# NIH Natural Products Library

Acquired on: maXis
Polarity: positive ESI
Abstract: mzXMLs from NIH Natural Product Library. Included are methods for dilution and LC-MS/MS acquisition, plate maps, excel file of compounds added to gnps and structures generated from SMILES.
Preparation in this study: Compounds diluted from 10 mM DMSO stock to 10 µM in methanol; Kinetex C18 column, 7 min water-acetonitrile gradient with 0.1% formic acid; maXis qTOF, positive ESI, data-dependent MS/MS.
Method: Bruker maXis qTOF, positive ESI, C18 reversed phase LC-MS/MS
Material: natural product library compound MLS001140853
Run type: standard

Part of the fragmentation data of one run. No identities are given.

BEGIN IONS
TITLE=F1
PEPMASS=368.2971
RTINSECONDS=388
256.2951 100
156.1706 56
324.3317 42
293.1635 36
254.2828 32
157.1770 32
321.1566 32
158.1742 31
143.1638 24
197.0662 24
135.1120 21
123.8740 19
196.1006 19
202.9688 11
END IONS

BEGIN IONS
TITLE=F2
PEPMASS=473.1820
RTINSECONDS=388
190.8628 100
319.0023 91
207.0582 87
160.8438 79
293.1263 79
279.1353 77
312.3049 77
287.1663 75
225.0701 71
387.1569 64
202.0511 62
305.2334 62
457.3306 62
116.9664 59
END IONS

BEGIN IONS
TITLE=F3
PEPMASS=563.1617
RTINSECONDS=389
293.1699 100
561.3979 91
294.1714 29
526.3004 13
162.0756 12
273.1559 12
466.2402 12
361.1779 11
380.1170 11
236.7866 11
290.2137 11
421.8514 11
143.1831 10
268.8376 10
END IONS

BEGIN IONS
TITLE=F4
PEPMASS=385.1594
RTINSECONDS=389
130.0636 100
160.9753 86
213.9600 82
174.1169 66
371.1600 64
END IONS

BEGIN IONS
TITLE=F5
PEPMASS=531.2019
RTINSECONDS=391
293.1535 100
289.8065 94
430.2560 92
117.0741 84
136.9924 84
527.2817 76
197.0773 64
387.2312 64
491.3047 62
529.3724 62
497.8333 60
339.1575 58
209.0764 54
465.2473 54
END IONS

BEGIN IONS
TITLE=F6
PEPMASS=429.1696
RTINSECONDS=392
173.0074 100
419.7927 75
425.4268 72
272.9712 70
305.8455 70
311.2959 70
264.8381 69
174.9843 67
303.0984 66
331.1667 66
116.0790 64
157.0797 61
239.1287 61
423.0778 61
END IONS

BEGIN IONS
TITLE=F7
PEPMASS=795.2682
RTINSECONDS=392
372.1666 100
376.2496 89
455.8418 78
432.3557 77
481.7910 72
549.2324 71
158.9661 62
744.7582 58
377.8032 57
633.0617 57
642.5618 57
737.0166 57
242.8332 55
267.1981 55
END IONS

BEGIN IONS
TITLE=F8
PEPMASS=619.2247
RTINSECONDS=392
617.4032 100
371.1631 91
288.9125 77
169.0743 74
379.1894 74
601.3367 74
386.8630 70
350.1496 68
349.2750 65
315.1638 56
380.2249 56
612.2529 55
309.0982 53
485.2791 53
END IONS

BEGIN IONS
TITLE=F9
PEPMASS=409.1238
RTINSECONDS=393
327.2018 100
244.8378 84
389.1643 69
368.4380 66
161.0634 62
111.0504 59
107.0537 56
353.2589 47
371.1618 47
407.2463 43
234.0652 40
407.1981 38
383.1568 26
END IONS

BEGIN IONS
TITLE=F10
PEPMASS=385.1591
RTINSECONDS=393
181.0515 100
109.0666 87
324.3249 79
159.8435 78
135.1261 75
165.0922 71
362.6775 71
153.0501 65
269.2392 62
302.3650 62
137.0602 56
208.9071 56
123.0758 49
268.9486 43
END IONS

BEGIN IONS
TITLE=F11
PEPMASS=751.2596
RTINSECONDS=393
711.3804 100
709.3810 89
710.3898 68
696.3674 48
447.1605 43
351.1194 39
256.9817 37
576.3770 37
222.1449 36
411.1324 34
158.9665 31
260.9211 31
332.1752 30
132.9968 29
END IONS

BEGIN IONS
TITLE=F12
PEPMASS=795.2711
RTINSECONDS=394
371.1585 100
372.1598 73
388.1803 66
547.1041 55
735.5007 54
129.9933 52
456.1319 51
508.4012 51
715.0897 51
425.8507 50
332.9483 47
489.0802 47
376.2427 46
377.8273 45
END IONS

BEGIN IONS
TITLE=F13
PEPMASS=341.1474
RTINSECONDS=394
297.1341 100
245.0159 86
331.1892 68
201.1274 66
138.9635 64
272.1307 58
325.1392 51
145.0923 39
301.1514 34
247.0483 27
END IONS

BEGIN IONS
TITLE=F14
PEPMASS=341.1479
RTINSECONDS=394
109.0733 100
225.1540 96
188.1096 92
130.0795 86
311.1562 73
226.1556 71
238.9722 63
309.1163 61
241.1401 35
END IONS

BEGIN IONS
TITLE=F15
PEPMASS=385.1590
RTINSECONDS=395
148.9681 100
108.0509 94
181.0462 92
247.0983 83
153.0526 77
110.0712 75
107.0498 73
217.0893 71
284.2466 71
232.1087 65
123.0405 63
112.0807 62
342.1777 60
324.3142 40
END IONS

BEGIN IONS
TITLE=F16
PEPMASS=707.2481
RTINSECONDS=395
371.1631 100
525.2886 85
242.8833 72
200.8600 71
501.3040 71
343.0914 69
335.3421 67
350.9888 67
612.4462 67
107.9661 65
441.9860 65
556.4309 65
213.0264 63
349.1747 63
END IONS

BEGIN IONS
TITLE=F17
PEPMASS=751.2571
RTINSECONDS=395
709.3688 100
711.3976 87
712.3813 63
693.3340 62
487.1848 53
749.3837 53
710.3787 52
457.2163 46
371.1577 45
664.4064 45
709.4507 45
711.3630 45
184.9753 44
333.0753 43
END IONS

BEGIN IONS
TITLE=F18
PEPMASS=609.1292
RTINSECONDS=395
321.2333 100
357.1758 58
333.1843 53
149.9511 49
435.1379 45
309.2020 43
255.2202 38
373.2066 38
226.9525 37
339.2167 37
452.9746 37
175.0346 36
606.4322 36
467.3582 35
END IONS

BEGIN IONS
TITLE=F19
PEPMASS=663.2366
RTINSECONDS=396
309.2020 100
557.3186 94
377.1946 88
540.1524 88
239.1261 86
642.7851 83
311.2475 82
349.8785 79
481.2531 76
133.0817 74
443.9507 73
493.1866 71
454.2803 70
590.3657 68
END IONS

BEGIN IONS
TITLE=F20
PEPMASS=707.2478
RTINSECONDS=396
310.7316 100
435.2043 97
345.1479 93
417.0455 88
420.2708 83
175.9522 75
349.1769 73
562.3528 71
574.1953 71
604.5271 71
698.1436 71
332.9991 68
373.1566 68
628.2247 68
END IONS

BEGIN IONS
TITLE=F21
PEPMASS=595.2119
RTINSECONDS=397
309.2012 100
135.0047 27
354.8662 22
310.2074 22
311.2510 21
241.0629 21
423.2342 21
155.1552 20
226.2634 20
283.2207 20
389.1769 20
592.3743 20
131.0688 19
331.1421 18
END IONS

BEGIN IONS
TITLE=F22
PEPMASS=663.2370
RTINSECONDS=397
311.2937 100
325.7537 86
481.2729 86
235.0537 84
556.3427 76
395.3348 73
264.1173 71
372.8344 71
573.8959 71
644.8619 67
309.1378 64
175.1166 63
616.1076 63
219.9790 61
END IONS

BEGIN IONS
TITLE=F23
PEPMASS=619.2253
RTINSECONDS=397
437.2278 100
261.1112 64
290.2006 49
181.0795 48
297.2375 44
440.9497 44
353.2154 43
226.9595 42
357.6807 42
580.6768 41
331.2151 40
436.8177 40
515.3773 40
532.6673 40
END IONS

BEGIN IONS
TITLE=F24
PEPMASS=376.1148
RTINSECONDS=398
264.1188 100
182.1282 83
319.2273 83
109.1005 82
137.0931 69
155.1108 57
136.1116 55
297.2478 52
366.1355 43
119.0706 42
163.8137 42
316.2153 42
318.1933 40
186.0356 38
END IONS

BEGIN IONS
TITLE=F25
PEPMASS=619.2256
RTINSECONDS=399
439.2999 100
616.8085 98
290.2138 94
584.3221 94
376.2535 87
437.2278 87
219.1235 83
460.1621 83
147.1202 79
250.1299 79
560.6458 78
561.4379 78
523.4690 76
616.7097 76
END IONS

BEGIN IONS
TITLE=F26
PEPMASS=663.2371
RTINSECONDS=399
394.8754 100
268.8704 98
128.9583 94
327.0622 90
377.2473 85
384.1441 83
264.1202 81
155.0313 77
608.3996 77
346.8326 75
660.2817 75
263.1862 73
385.1741 73
423.0175 73
END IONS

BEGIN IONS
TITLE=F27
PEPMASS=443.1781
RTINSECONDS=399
196.0759 100
139.0316 89
310.2443 71
399.1425 68
246.0608 63
342.1779 63
223.0952 62
225.0526 62
206.1203 60
405.1775 59
122.8618 56
385.1707 56
397.7441 56
342.2442 48
END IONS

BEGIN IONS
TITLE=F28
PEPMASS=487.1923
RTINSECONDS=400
162.0783 100
469.5728 84
118.9793 81
325.0711 76
385.1590 69
435.0468 69
207.0643 66
485.3067 66
175.0663 64
306.2119 64
307.1809 55
310.0305 55
401.1586 52
420.1854 52
END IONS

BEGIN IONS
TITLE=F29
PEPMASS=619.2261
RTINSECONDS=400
438.2868 100
222.1064 91
331.9867 84
414.2500 82
329.2074 80
469.3011 78
371.1620 76
332.1826 75
600.4336 75
104.9924 73
247.9188 73
288.9336 73
389.2596 73
580.0337 73
END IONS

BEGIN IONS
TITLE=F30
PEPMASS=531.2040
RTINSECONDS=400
441.2711 100
433.3051 91
332.7160 86
349.1803 86
140.1462 83
355.9434 81
528.8837 72
219.1589 69
308.0711 67
409.2541 67
529.4319 67
259.9576 66
401.9030 66
423.2140 66
END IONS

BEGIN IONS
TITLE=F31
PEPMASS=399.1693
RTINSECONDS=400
221.1197 100
119.0814 96
241.0785 96
195.0545 88
237.1606 81
283.2601 81
312.2880 79
140.9934 77
143.0879 77
155.0710 77
118.9446 54
330.1253 44
311.2864 35
179.0255 31
END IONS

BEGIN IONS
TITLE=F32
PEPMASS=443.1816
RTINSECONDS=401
155.0512 100
376.2467 100
178.9030 96
400.1970 91
441.2815 87
189.0281 83
218.0730 83
257.2084 83
262.0477 81
311.2934 77
323.2472 77
392.6835 74
208.1283 72
166.9773 66
END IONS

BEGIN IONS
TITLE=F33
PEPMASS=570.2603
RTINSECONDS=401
250.1772 100
133.0858 93
133.1047 90
252.9425 78
129.9888 72
365.1950 61
105.0311 58
148.0804 57
351.2278 57
280.8277 52
501.1172 48
310.1987 46
529.2225 46
343.2133 45
END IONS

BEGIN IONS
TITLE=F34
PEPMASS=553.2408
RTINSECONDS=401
305.1401 100
459.9871 100
293.1664 96
327.8402 91
550.3867 91
244.1320 89
396.8555 89
133.0850 87
551.3519 84
293.9419 80
187.0739 78
529.3586 78
280.1432 76
294.1740 71
END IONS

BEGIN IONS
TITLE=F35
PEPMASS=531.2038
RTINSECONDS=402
349.1804 100
313.1259 44
521.8950 41
470.4534 38
514.0676 38
215.8568 36
207.9447 36
325.3478 36
385.9957 36
529.3546 36
339.3638 35
481.3864 35
529.0672 35
524.5746 33
END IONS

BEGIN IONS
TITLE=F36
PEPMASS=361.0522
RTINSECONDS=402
133.0612 100
99.0564 46
185.0974 39
139.1608 38
135.0708 36
211.1109 33
189.1255 31
134.0668 28
358.3924 26
260.1311 25
204.0853 24
218.8645 22
132.9648 21
358.2680 16
END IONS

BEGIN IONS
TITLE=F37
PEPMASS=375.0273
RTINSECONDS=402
157.0983 100
141.0676 65
269.2755 58
166.0810 42
115.0588 40
143.0853 40
133.0704 38
142.0775 38
147.1158 37
197.0248 37
105.0396 35
147.0602 32
255.2301 32
129.9863 31
END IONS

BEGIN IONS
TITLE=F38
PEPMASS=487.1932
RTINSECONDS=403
305.1522 100
428.9825 48
306.0171 44
210.0999 41
384.1405 38
297.3334 37
153.0503 36
423.1651 36
485.2851 36
142.9285 35
331.2004 35
389.2363 35
399.3814 35
221.9642 34
END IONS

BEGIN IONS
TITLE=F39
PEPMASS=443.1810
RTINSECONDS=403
209.1202 100
164.1628 90
227.1417 88
143.0856 76
283.2613 76
432.8372 71
279.2558 67
162.1240 59
262.9217 53
376.0926 48
441.3592 48
441.5056 48
242.8495 47
441.3968 45
END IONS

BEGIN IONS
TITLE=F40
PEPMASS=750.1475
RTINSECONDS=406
388.2450 100
709.3782 34
389.2472 19
711.3822 12
176.1069 11
276.1228 10
385.1797 9
631.4250 9
389.0756 7
247.8126 7
189.1871 7
209.1376 7
712.3764 7
505.3416 6
END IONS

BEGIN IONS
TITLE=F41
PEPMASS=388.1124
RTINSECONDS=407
276.1170 100
176.1045 74
121.0946 63
167.1048 62
148.1097 61
96.0817 58
194.1128 55
216.0981 47
149.0893 45
131.9199 38
105.0655 38
149.1307 36
121.0716 33
134.0944 33
END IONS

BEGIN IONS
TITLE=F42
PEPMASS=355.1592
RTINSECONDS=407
113.0816 100
211.1305 90
238.1019 71
162.1260 20
END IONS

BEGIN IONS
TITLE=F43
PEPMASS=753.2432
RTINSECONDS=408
711.3737 100
388.2330 50
709.3745 48
710.3880 36
712.3781 29
243.9511 20
385.1777 18
710.4357 18
133.1044 17
239.7355 17
386.1627 17
526.1716 17
546.7911 17
322.9137 16
END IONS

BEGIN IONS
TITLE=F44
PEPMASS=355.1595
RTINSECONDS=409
157.1074 100
183.0979 91
186.1140 82
296.2872 78
258.8643 65
324.3285 56
195.0988 47
101.0391 25
END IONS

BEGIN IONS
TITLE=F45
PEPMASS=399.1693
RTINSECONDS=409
396.4548 100
108.0385 86
203.1024 86
217.0923 83
229.1285 73
283.2650 69
111.1157 68
304.3026 68
397.4779 49
397.4501 47
386.6915 44
125.9094 24
END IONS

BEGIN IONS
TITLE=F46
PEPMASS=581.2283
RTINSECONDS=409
302.2052 100
175.0346 35
301.1385 35
302.1419 32
267.0522 31
104.9943 31
281.1044 29
142.0564 29
223.1337 28
95.0448 27
171.0732 27
175.1294 27
226.9405 27
563.3868 25
END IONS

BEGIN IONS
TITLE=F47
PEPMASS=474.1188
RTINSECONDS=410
220.1352 100
157.1000 68
202.1246 68
175.1129 62
238.1389 54
104.9842 45
107.0828 44
370.1410 44
414.2623 42
163.1086 41
471.3293 41
239.1570 39
173.0724 38
105.0821 37
END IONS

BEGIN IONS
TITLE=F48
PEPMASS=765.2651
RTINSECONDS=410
385.1824 100
193.0471 80
569.3602 79
284.7940 77
305.1609 71
148.9779 70
198.0877 65
390.2655 62
242.8555 61
290.1968 61
317.9728 61
541.7219 61
557.2907 59
409.9670 58
END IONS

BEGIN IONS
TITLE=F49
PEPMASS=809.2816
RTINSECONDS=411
182.8943 100
806.3167 92
238.1485 90
385.1730 88
465.2740 86
497.0708 84
362.1774 82
421.1324 82
467.2053 80
369.2072 78
458.7926 76
532.9376 76
256.9626 75
449.1536 75
END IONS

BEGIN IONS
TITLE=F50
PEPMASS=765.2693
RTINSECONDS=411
385.1760 100
241.9226 82
509.4649 82
108.9465 79
646.3927 78
331.1708 76
601.0621 75
583.3980 74
276.1310 72
646.8887 72
312.2595 68
491.9848 68
602.5806 66
236.9856 65
END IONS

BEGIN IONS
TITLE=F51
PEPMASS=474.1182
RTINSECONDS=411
202.1191 100
175.1126 97
148.8903 65
362.1644 48
302.1328 47
392.2650 47
411.2814 46
414.2567 46
116.0505 41
305.0077 41
445.9615 41
107.0827 40
472.2198 39
123.9362 37
END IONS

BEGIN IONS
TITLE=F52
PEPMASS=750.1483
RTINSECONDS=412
709.3745 100
693.3431 60
711.3802 60
710.3803 56
525.0908 19
267.1790 18
712.3691 18
694.3552 17
129.9932 16
407.1786 16
431.1776 16
538.3865 15
134.9965 15
713.3915 14
END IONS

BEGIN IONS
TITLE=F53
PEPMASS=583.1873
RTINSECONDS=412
406.1110 100
380.3846 86
244.8880 81
580.3158 79
447.2806 75
241.9350 71
129.9864 70
173.0783 70
271.1332 65
307.1910 65
243.9452 60
385.1664 57
225.0106 52
293.1659 51
END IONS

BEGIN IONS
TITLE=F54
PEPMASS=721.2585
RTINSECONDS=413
226.9408 100
196.0932 80
374.3218 79
620.4139 67
133.1556 64
579.2492 64
123.0387 60
700.5564 56
292.7972 55
660.2578 55
151.0381 52
264.9334 52
641.2540 52
322.9618 51
END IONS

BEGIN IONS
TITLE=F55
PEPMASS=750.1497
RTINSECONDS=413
709.3802 100
710.3784 50
711.3802 43
693.3420 30
653.3151 21
695.3550 21
712.3694 20
748.4219 19
580.1741 18
319.0286 17
491.1746 17
381.1628 16
124.0474 15
461.2313 14
END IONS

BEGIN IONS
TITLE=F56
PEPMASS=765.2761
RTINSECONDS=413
600.1180 100
120.0654 98
367.1650 96
217.0578 85
154.1211 83
226.9442 81
270.0341 79
265.9613 77
622.2396 77
437.2260 70
761.5414 68
440.7163 66
353.8408 64
190.9406 62
END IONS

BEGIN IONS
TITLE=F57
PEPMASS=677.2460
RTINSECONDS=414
633.3454 100
341.7739 98
177.1110 88
304.8107 88
597.8286 81
132.9857 77
341.1671 74
631.6035 70
184.8839 67
502.2647 65
481.2868 61
547.1057 61
658.8062 61
669.5212 61
END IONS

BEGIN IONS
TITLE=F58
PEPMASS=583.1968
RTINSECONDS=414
183.1505 100
158.9619 98
261.1019 98
198.1106 94
175.1353 91
387.2448 91
183.1909 87
297.0595 87
389.2684 87
447.2838 87
117.0866 85
337.8591 85
355.2649 83
522.3007 83
END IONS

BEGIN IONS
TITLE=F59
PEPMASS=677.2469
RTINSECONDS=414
674.3845 100
270.8654 62
432.9410 62
606.8456 59
516.8065 58
654.9086 58
460.3253 56
184.8946 55
261.0536 55
305.1790 53
536.0079 53
424.1776 52
615.4117 52
659.9967 51
END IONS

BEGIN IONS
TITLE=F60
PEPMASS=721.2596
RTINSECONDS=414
309.2081 100
685.4485 98
165.1003 96
516.0782 96
518.3777 94
266.9196 92
505.6507 90
442.8580 87
345.2376 83
374.3042 81
158.9606 79
470.4195 79
298.0825 77
685.4039 77
END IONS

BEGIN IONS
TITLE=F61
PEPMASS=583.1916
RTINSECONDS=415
557.6396 100
581.3636 96
412.2197 81
236.9343 75
446.2740 64
580.3273 64
163.0709 62
317.7854 62
226.9531 61
343.1550 59
371.1649 58
107.9643 55
242.9181 55
435.2553 54
END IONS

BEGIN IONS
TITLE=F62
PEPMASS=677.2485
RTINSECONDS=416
675.4597 100
150.0340 86
470.7246 75
536.4442 70
277.0976 68
337.1011 66
675.3858 63
492.1350 62
675.2683 60
135.0011 59
416.8096 59
481.2623 59
505.0854 59
395.2865 58
END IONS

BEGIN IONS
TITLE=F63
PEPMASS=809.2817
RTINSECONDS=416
206.9238 100
762.5224 88
477.8854 74
269.8730 72
341.8684 72
374.3070 69
385.1732 69
447.3371 69
128.9560 66
259.1589 66
532.7672 66
552.2601 60
635.1829 60
382.2308 59
END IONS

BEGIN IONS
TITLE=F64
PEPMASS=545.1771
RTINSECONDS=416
379.2017 100
144.9221 51
289.8950 51
538.7423 47
249.1674 43
309.2492 42
403.7401 41
192.1020 40
124.9042 39
424.0985 38
501.3752 37
457.2971 36
283.2508 34
202.8925 31
END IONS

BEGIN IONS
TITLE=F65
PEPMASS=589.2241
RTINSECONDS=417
393.2074 100
267.1237 55
107.0457 54
390.2259 46
485.3546 46
470.3836 45
531.7984 44
503.3336 43
521.5441 42
137.0532 41
504.2360 41
385.1861 40
323.2040 39
456.9312 39
END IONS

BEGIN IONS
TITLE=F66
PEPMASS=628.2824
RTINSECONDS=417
625.3829 100
310.8543 91
134.0892 88
177.1131 88
514.2427 84
203.0513 78
467.2291 74
626.4250 74
332.8247 67
415.2589 67
184.8941 66
385.1705 66
269.8861 64
283.0967 64
END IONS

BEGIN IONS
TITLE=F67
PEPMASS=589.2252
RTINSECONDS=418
148.9144 100
393.2080 100
416.2080 100
483.4965 93
315.8462 89
378.0935 89
460.6651 89
537.1398 89
587.3847 89
464.9211 87
587.1870 85
326.0257 83
411.3617 83
454.0081 81
END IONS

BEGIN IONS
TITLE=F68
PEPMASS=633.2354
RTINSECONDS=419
173.1043 100
371.1748 85
271.8315 78
154.1327 76
184.8897 76
158.9637 75
287.8176 66
301.1336 64
226.9496 63
229.1613 63
586.3529 63
353.2516 61
631.3605 61
242.8209 58
END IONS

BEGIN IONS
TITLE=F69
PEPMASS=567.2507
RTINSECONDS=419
565.1289 100
565.3380 66
120.0408 62
253.1287 57
437.9234 53
518.7699 52
218.1195 51
245.1432 51
262.9371 51
308.1717 43
395.1831 43
449.2370 43
373.1368 40
376.2542 40
END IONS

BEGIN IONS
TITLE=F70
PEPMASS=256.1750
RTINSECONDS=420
196.1229 100
116.1017 96
120.9869 92
212.1207 65
247.1042 59
239.2520 16
161.9398 10
END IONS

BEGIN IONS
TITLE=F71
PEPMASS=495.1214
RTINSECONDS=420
139.0759 100
167.0676 94
121.0679 56
234.0683 52
109.0606 49
223.0888 49
183.0668 48
185.8776 48
290.1217 45
107.0888 44
256.0791 44
323.1427 44
493.3142 44
185.0750 43
END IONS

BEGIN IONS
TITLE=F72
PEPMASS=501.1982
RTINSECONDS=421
107.9680 100
211.1103 93
187.0734 85
499.6558 78
240.0561 75
196.2344 72
239.0550 69
177.9296 66
406.9493 65
498.7708 65
297.2056 60
230.1053 56
274.9413 56
319.2120 56
END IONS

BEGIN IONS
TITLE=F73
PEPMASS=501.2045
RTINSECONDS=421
305.1499 100
184.8806 34
173.0916 30
245.8018 28
470.1639 28
389.2321 27
119.0813 26
197.0862 26
235.2030 26
213.0934 25
194.9239 24
306.1701 24
322.3889 24
437.3040 24
END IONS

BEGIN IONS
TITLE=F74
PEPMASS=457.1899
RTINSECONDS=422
247.2236 100
393.3384 84
211.9473 72
361.8044 72
147.1132 66
261.1264 64
184.8861 61
229.1859 56
359.8782 54
299.1688 52
371.1679 52
389.1850 52
189.0226 51
377.2048 51
END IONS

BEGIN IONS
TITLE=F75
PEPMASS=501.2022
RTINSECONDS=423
305.1557 100
496.9567 41
250.8740 38
259.9037 36
173.0841 35
463.8723 35
180.0473 34
226.9082 33
306.1638 33
226.9472 31
256.8771 31
120.8496 30
359.2676 28
426.1230 27
END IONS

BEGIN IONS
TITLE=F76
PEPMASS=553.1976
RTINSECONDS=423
313.1830 100
184.8908 95
460.2528 50
270.2729 49
550.3271 44
227.2051 43
315.9538 43
223.0987 42
315.1795 42
428.1385 42
507.2633 40
510.1273 40
221.0788 39
234.9868 39
END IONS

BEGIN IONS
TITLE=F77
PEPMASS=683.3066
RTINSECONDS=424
680.4193 100
353.2639 48
679.4155 41
681.4263 38
679.4578 24
208.9105 22
176.1191 17
307.1223 16
380.2695 16
504.0409 15
388.9739 14
378.7767 14
642.0454 14
170.9332 14
END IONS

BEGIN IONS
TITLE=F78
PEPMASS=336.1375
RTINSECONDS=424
224.1273 100
195.0881 18
150.0898 16
225.1295 13
152.1057 11
194.0805 9
109.1002 5
110.0945 4
END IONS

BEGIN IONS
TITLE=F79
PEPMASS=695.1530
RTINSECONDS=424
691.4517 100
692.4673 91
311.2919 62
226.9588 51
123.1180 49
334.8435 47
534.7271 47
350.9670 45
135.0014 44
637.4081 41
633.4196 38
117.0421 37
461.1408 37
679.3202 37
END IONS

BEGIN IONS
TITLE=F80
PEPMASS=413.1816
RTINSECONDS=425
245.1066 100
111.0991 92
395.6831 87
138.0689 84
266.7177 82
341.4019 81
191.8187 77
251.2082 77
326.0662 77
317.1255 71
214.0069 69
360.2335 63
186.1089 61
173.1153 60
END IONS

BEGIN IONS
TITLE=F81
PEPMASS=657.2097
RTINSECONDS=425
267.1215 100
323.1856 70
163.1114 40
324.1841 26
107.0485 26
415.1731 21
219.1719 19
268.1277 17
471.2400 15
149.0591 13
527.2986 13
159.0912 12
416.1801 11
421.2595 11
END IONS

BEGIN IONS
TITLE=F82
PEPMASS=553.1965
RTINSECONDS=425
313.1808 100
294.9394 32
124.0827 31
134.8673 28
551.6187 25
207.1734 24
128.9494 23
297.1551 23
303.1445 23
369.2114 23
262.1409 22
550.6122 22
134.0964 21
164.1476 21
END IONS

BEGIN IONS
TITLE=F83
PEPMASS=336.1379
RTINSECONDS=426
224.1270 100
195.0882 32
150.0905 29
225.1304 14
152.1047 13
194.0811 9
109.1014 7
110.0953 5
196.0908 4
END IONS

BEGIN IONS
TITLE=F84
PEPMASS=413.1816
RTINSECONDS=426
276.8758 100
147.0407 93
220.0938 93
391.9499 85
136.1181 84
383.8669 82
295.9070 73
195.1683 71
143.9749 69
137.0019 67
297.2129 67
346.2803 67
371.1468 67
224.1308 62
END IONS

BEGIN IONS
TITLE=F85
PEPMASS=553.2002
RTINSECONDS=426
313.1797 100
388.2704 55
550.6319 52
371.8006 40
245.1623 38
286.0985 38
322.8141 35
204.7594 34
419.1861 34
155.0907 32
263.1997 31
548.4688 31
194.1298 30
388.2429 30
END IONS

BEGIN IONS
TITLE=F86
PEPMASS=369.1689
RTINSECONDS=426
313.0479 100
365.9216 58
238.9169 53
169.0306 51
283.1269 39
END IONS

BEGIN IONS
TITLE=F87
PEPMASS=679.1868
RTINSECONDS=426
676.8572 100
129.9978 98
393.2119 98
186.8723 96
294.9458 96
217.0952 94
605.4474 94
301.1444 92
415.8635 88
439.1953 88
346.1396 86
675.4598 86
129.9819 84
184.8806 84
END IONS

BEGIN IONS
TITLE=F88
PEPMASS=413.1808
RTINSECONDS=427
149.0994 100
196.1094 76
397.4250 74
343.1248 72
237.0135 71
371.1641 71
145.1068 67
101.0532 64
254.0072 47
374.9584 45
162.9409 43
235.1083 38
235.8719 34
366.4055 34
END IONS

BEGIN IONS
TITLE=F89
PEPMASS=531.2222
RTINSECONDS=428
105.0009 100
119.0829 94
446.2605 49
236.0584 39
154.9669 38
402.8012 38
107.0832 36
119.1248 35
274.1043 35
489.2389 33
203.1057 30
235.1419 30
167.0699 29
133.0625 28
END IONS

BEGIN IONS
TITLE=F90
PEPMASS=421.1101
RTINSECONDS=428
153.0508 100
309.1279 21
149.0289 20
125.0597 18
126.0613 17
246.8512 17
97.0324 16
418.3594 16
233.0406 15
133.1001 14
419.2712 14
361.2403 14
171.1462 13
304.1673 13
END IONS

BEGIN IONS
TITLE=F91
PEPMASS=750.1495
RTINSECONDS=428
709.3787 100
711.3775 66
710.3804 46
695.3516 23
694.3439 22
693.3467 20
712.3845 15
653.3143 13
696.3268 11
709.5120 8
387.1957 7
489.1655 7
489.2009 6
504.5714 6
END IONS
